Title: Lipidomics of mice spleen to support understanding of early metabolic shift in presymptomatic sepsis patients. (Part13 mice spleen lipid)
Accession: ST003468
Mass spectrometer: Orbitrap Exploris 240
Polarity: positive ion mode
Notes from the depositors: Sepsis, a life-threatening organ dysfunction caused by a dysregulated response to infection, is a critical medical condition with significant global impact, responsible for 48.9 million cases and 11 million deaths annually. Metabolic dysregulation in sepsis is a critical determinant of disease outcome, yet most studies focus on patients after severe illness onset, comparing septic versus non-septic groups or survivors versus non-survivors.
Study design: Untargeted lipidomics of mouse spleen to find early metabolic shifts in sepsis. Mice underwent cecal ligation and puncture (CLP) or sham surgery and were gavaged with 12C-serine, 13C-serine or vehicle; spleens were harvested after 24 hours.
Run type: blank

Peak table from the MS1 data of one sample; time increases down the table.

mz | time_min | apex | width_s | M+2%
333.300 | 14.03 | 7.6e4 | 57 | -
736.475 | 14.03 | 7.2e4 | 13 | -
868.746 | 14.03 | 6.1e4 | 14 | -
523.205 | 14.03 | 4.8e4 | 11 | -
875.652 | 14.04 | 9.4e4 | 23 | -
789.577 | 14.04 | 7.7e4 | 19 | -
780.571 | 14.04 | 7.4e4 | 9 | -
653.408 | 14.04 | 6.7e4 | 25 | -
298.082 | 14.04 | 6.6e4 | 31 | -
864.633 | 14.04 | 6.5e4 | 5 | -
600.520 | 14.04 | 6.3e4 | 3 | -
1176.210 | 14.04 | 6.0e4 | 5 | -
984.827 | 14.04 | 5.1e4 | 7 | -
662.833 | 14.05 | 8.5e4 | 9 | -
1177.211 | 14.05 | 8.0e4 | 9 | -
725.537 | 14.05 | 7.4e4 | 6 | -
447.118 | 14.05 | 5.3e4 | 22 | -
281.905 | 14.05 | 5.3e4 | 11 | -
346.881 | 14.05 | 5.2e4 | 6 | -
1011.290 | 14.06 | 1.5e5 | 3 | -
1010.288 | 14.06 | 1.1e5 | 3 | -
796.581 | 14.06 | 8.5e4 | 7 | -
521.828 | 14.06 | 8.5e4 | 8 | -
834.224 | 14.06 | 6.9e4 | 5 | -
745.456 | 14.06 | 5.9e4 | 8 | -
615.580 | 14.07 | 1.3e5 | 9 | -
911.663 | 14.07 | 6.1e4 | 7 | -
604.456 | 14.07 | 5.9e4 | 12 | -
775.564 | 14.07 | 5.1e4 | 5 | -
721.506 | 14.08 | 2.0e5 | 24 | -
706.495 | 14.08 | 1.3e5 | 21 | -
759.900 | 14.08 | 7.4e4 | 15 | -
436.400 | 14.08 | 7.0e4 | 22 | -
595.372 | 14.08 | 5.5e4 | 10 | -
920.558 | 14.08 | 5.4e4 | 6 | -
652.671 | 14.09 | 1.1e5 | 8 | -
705.519 | 14.09 | 7.1e4 | 5 | -
659.481 | 14.09 | 5.8e4 | 11 | -
579.361 | 14.09 | 5.7e4 | 19 | -
357.147 | 14.09 | 4.8e4 | 5 | -
